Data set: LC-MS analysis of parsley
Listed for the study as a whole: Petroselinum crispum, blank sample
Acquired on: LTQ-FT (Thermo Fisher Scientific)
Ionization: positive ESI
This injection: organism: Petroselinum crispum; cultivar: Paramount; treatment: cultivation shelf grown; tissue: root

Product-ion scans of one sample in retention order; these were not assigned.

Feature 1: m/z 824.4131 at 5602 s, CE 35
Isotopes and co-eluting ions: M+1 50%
259.187 2
388.305 4
488.444 3
491.332 6
498.846 2
499.476 7
514.501 2
516.552 2
530.690 2
532.346 5
548.501 3
556.644 3
558.369 3
566.404 60
574.376 2
578.409 3
584.639 3
628.478 5
685.433 3
703.704 7
731.467 9
749.558 2
762.611 7
765.786 2
778.639 5
788.678 3
805.846 10
806.530 100

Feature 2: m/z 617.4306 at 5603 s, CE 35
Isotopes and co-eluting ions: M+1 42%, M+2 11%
288.319 27
307.046 11
325.400 3
339.234 5
341.226 3
391.249 4
392.397 4
409.290 100
423.394 72
433.422 3
449.523 5
465.418 14
473.375 3
477.838 4
557.568 6
558.614 4
559.683 3
561.177 4
568.524 3
571.414 6
572.492 5
575.497 26
582.574 5
585.546 9
589.574 11
598.898 11
599.603 19
600.546 9

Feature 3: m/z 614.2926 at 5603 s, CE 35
227.212 38
284.115 9
367.379 8
383.666 8
395.399 9
425.461 11
438.374 8
439.186 9
467.420 9
483.348 15
484.389 12
492.389 9
501.409 8
509.581 10
515.485 9
525.261 18
533.570 11
540.893 8
542.704 10
553.332 16
555.645 11
556.570 13
567.599 30
568.414 26
579.673 8
595.420 81
596.482 100
597.290 34

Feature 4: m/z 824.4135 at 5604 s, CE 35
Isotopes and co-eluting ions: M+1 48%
375.284 2
388.323 3
403.400 3
419.394 2
429.485 2
445.359 3
491.404 5
499.487 7
512.388 2
514.556 4
516.780 4
530.388 3
532.592 5
548.509 3
558.508 3
566.519 58
574.498 2
628.580 5
659.538 2
703.695 6
731.530 9
744.724 3
749.671 2
762.525 9
778.578 4
788.317 5
805.960 27
806.676 100

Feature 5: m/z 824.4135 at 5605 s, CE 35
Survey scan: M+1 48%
445.483 3
447.315 2
491.336 4
499.457 4
512.327 2
514.550 3
530.597 4
532.594 4
548.262 3
558.648 3
566.384 50
567.398 11
628.305 2
629.560 3
659.710 3
677.604 3
703.490 6
704.663 2
731.548 6
732.557 3
762.692 11
763.735 3
778.763 2
788.641 4
806.514 100
807.585 35

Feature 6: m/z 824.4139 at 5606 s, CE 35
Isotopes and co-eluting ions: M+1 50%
290.332 3
344.288 2
388.380 3
420.404 3
470.408 2
471.449 2
488.570 4
491.373 7
499.417 5
516.518 5
530.592 3
532.389 5
550.548 2
558.718 2
566.378 49
574.780 2
628.550 4
657.602 2
659.594 3
703.565 6
731.506 5
749.561 4
762.625 6
778.614 3
788.551 3
806.475 100

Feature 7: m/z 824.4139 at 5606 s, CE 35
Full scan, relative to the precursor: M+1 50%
403.496 2
420.354 3
463.499 2
491.315 4
499.417 4
513.575 2
514.486 3
516.404 2
532.586 4
548.386 2
556.504 3
566.328 51
567.505 10
610.561 2
628.515 4
659.560 3
685.589 2
703.574 7
731.478 9
732.532 4
749.396 3
762.576 10
763.451 2
788.534 3
806.518 100
807.633 39

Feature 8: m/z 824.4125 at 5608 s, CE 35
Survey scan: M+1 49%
290.242 2
388.064 2
419.451 3
420.482 2
463.282 2
471.569 3
488.696 2
491.355 5
498.980 5
514.563 3
516.478 3
530.622 3
532.492 4
548.318 3
558.438 3
566.424 49
578.232 2
628.429 2
685.574 2
703.524 3
710.654 2
731.506 4
749.385 3
762.496 7
777.659 2
778.668 2
788.484 5
806.447 100

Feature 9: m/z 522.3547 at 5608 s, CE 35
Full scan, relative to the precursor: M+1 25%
184.060 38
185.091 3
504.494 100
505.467 51

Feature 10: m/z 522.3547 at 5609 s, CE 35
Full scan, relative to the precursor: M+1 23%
184.013 26
504.455 100

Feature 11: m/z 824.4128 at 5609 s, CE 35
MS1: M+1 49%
420.255 2
445.447 3
491.370 5
499.538 6
512.543 3
514.500 2
532.439 4
548.115 2
556.360 2
566.445 56
628.294 3
659.268 2
685.722 3
703.643 5
731.546 10
749.595 3
760.657 3
762.656 5
788.585 2
806.486 100
807.352 2

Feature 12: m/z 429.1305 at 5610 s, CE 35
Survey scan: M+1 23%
237.001 100
341.066 6
365.420 2
369.302 4
383.160 7
393.344 4
397.150 2
401.284 2
410.312 14
411.385 17
412.266 2

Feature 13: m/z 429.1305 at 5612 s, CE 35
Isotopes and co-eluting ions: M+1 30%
237.044 100
341.095 10
369.436 2
383.329 4
393.461 2
410.306 9
411.342 20

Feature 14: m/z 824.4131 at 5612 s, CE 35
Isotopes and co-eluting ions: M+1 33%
372.317 3
388.433 5
419.176 4
420.394 4
443.455 3
445.267 3
488.564 5
491.443 6
498.524 3
499.562 7
512.706 4
514.826 5
532.482 8
548.417 3
556.454 3
558.477 4
566.413 79
610.470 3
628.519 5
685.605 6
703.597 7
731.466 12
749.559 5
762.638 14
778.574 7
788.449 6
805.958 25
806.600 100

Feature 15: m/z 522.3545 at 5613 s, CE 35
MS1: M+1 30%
184.120 30
504.429 100

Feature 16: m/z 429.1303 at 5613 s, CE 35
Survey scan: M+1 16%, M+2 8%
236.989 100
255.145 2
299.124 2
341.217 10
369.416 2
371.301 2
383.444 3
393.679 3
410.298 10
411.372 19

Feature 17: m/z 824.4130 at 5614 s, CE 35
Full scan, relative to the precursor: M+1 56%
304.274 2
403.307 5
444.475 3
445.407 4
468.540 3
481.566 2
488.597 4
491.333 11
499.495 6
511.530 4
512.462 2
514.481 3
517.351 2
532.470 10
548.426 4
549.267 2
565.724 3
566.366 69
582.744 3
628.621 4
657.401 3
661.722 3
685.352 3
703.395 3
731.539 5
762.616 4
793.425 2
806.469 100

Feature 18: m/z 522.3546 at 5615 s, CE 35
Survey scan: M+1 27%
184.112 27
504.452 100

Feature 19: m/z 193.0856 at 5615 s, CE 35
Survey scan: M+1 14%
107.036 5
135.090 25
163.045 52
164.976 100

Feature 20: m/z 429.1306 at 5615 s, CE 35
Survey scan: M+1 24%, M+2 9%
237.030 100
317.249 2
341.061 8
369.366 2
371.404 2
382.244 2
383.360 3
410.279 10
411.344 10

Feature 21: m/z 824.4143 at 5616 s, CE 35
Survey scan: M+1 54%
291.210 3
388.411 4
428.392 4
430.793 4
445.543 4
448.351 4
491.317 12
498.779 4
499.416 7
512.373 4
514.512 5
530.387 5
532.506 3
548.456 9
556.504 6
566.352 94
591.377 4
677.251 3
703.570 4
713.887 3
731.537 7
747.584 4
749.677 5
762.526 12
778.477 7
788.730 6
805.639 23
806.498 100

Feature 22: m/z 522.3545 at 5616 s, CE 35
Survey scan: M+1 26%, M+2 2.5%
184.039 26
504.441 100

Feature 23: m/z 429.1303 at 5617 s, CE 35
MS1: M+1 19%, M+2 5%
236.968 100
295.308 2
297.048 2
341.253 8
383.139 5
410.497 10
411.328 16

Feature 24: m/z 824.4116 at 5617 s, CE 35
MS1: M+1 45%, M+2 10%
259.096 4
388.216 3
403.491 5
420.264 4
429.346 3
445.734 3
491.455 7
499.378 5
512.536 3
516.684 4
528.540 3
532.455 4
548.330 6
558.616 3
564.485 3
566.389 100
591.287 3
628.518 7
659.897 3
703.545 5
731.399 5
749.653 4
762.445 5
777.708 4
778.674 5
788.546 4
805.869 15
806.515 86

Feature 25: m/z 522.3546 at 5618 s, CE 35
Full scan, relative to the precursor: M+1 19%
184.113 32
503.866 7
504.486 100

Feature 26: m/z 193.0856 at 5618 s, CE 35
106.983 5
135.034 25
163.020 52
165.010 100

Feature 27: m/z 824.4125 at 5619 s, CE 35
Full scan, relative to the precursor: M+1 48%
388.344 9
401.331 3
463.011 5
491.285 16
498.972 5
499.577 5
532.477 4
548.599 3
558.555 3
566.376 100
574.536 3
591.305 5
592.560 3
627.583 3
628.546 4
703.402 9
731.685 7
736.084 3
748.995 3
749.707 5
761.503 4
762.598 5
777.759 3
778.703 5
782.617 3
788.617 9
805.565 9
806.524 93

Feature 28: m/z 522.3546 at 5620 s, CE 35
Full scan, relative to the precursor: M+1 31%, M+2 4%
184.093 26
504.447 100

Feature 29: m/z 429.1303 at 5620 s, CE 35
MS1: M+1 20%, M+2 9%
231.096 2
237.050 100
277.091 2
317.096 4
341.224 7
358.997 3
369.424 2
383.186 3
393.306 4
411.367 18
412.185 2
413.129 2

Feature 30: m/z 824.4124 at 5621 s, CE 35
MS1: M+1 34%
388.130 4
419.312 3
420.298 6
444.346 4
463.136 3
486.543 3
491.402 8
514.617 5
516.540 4
530.374 3
532.498 7
548.357 6
556.346 3
558.518 5
566.444 100
582.603 3
591.521 3
628.518 4
657.576 3
677.570 3
703.411 6
731.515 6
749.472 4
762.342 3
777.712 3
788.524 3
805.714 13
806.651 62

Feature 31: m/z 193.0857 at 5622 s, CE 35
107.038 5
135.035 25
163.123 55
165.016 100

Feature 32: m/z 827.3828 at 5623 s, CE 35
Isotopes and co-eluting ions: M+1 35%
271.178 100
313.054 2
371.239 2
566.163 5
567.397 4
568.498 10
677.340 8
695.397 70
780.423 2
808.452 10
809.518 8

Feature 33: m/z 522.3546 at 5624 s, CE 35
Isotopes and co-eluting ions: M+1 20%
184.027 32
504.455 100

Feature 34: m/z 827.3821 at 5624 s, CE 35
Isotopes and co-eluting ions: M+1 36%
271.102 100
313.176 3
371.428 3
379.190 2
389.469 3
403.137 2
567.394 3
568.382 8
677.402 7
694.755 2
695.484 61
808.541 11
809.593 4

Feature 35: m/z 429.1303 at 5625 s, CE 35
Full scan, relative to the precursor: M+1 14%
186.158 3
203.029 2
225.226 2
237.051 100
253.253 2
255.242 3
295.327 3
341.048 10
368.380 2
369.377 4
370.373 2
383.259 7
392.379 2
393.410 5
400.729 3
406.490 3
410.452 19
411.386 25

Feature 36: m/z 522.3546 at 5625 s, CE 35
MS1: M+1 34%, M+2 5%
184.072 29
504.435 100
505.268 3

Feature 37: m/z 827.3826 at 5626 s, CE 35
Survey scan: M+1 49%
271.084 100
313.210 2
379.223 2
566.217 2
567.339 3
568.325 6
677.397 5
694.848 7
695.494 66
808.518 8
809.563 5

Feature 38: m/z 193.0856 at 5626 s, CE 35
107.009 5
135.034 27
163.019 54
165.015 100

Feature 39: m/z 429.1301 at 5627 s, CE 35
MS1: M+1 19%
173.106 2
185.149 5
213.123 3
236.980 100
253.218 2
271.261 3
281.271 3
297.251 3
305.088 2
308.998 3
316.278 3
318.742 2
329.328 3
340.382 3
341.169 15
353.352 2
355.312 5
369.241 4
371.256 4
375.298 2
379.260 5
383.273 10
387.080 3
393.404 7
397.265 4
410.352 18
411.320 33
412.379 3

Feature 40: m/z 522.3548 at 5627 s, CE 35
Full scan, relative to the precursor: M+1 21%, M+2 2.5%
184.034 34
503.872 7
504.479 100
505.385 3

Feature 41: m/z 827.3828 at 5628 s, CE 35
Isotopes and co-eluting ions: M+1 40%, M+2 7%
271.168 100
313.176 3
371.407 2
403.139 4
568.545 4
659.219 2
677.484 5
695.448 62
808.513 4

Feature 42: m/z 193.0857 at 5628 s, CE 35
106.984 7
135.132 26
163.025 52
164.986 100

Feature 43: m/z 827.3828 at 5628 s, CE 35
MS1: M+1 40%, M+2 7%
271.112 100
272.133 13
313.278 2
371.436 3
403.197 4
533.415 2
677.287 5
695.362 61
696.433 15
809.565 5

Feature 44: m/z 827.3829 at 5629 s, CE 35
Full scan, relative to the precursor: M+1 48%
271.044 100
313.248 3
403.176 3
568.321 2
677.459 6
695.437 62
808.509 6
809.544 5

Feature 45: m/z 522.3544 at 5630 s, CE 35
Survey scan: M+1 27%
184.031 25
504.426 100
505.358 4

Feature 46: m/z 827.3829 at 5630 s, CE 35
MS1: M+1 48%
271.105 100
272.129 7
313.176 2
389.389 3
403.157 3
677.420 6
695.355 67
696.463 13
809.483 3

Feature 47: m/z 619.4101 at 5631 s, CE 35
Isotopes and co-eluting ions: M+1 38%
366.273 3
367.212 3
409.352 14
419.296 7
425.286 96
459.234 4
461.120 3
466.046 4
488.808 3
499.536 3
506.660 3
524.357 4
531.507 6
540.408 3
558.883 6
559.673 8
560.553 3
561.527 6
565.535 4
573.441 5
575.338 4
576.786 4
583.407 23
587.555 7
590.745 3
600.752 31
601.487 100
602.506 6

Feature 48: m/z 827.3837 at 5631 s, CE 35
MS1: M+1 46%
271.137 100
313.182 2
379.230 2
567.472 3
677.446 6
695.413 62
808.526 4
809.510 4

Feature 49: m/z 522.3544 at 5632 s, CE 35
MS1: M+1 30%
184.042 29
293.315 2
504.394 100
505.369 4

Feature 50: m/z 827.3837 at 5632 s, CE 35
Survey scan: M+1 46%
271.072 100
272.128 10
313.295 3
677.476 6
695.376 65
696.383 18
809.492 3

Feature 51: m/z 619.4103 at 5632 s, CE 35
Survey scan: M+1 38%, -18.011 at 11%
249.205 4
309.215 5
383.310 3
409.354 9
417.438 3
419.473 3
424.709 11
425.457 82
447.330 4
449.364 3
489.422 4
499.583 4
531.631 3
533.535 3
555.467 3
558.591 5
559.635 8
565.500 3
572.911 5
575.639 4
576.666 3
583.512 16
591.748 5
599.988 3
600.785 23
601.495 100
602.505 7
610.774 3
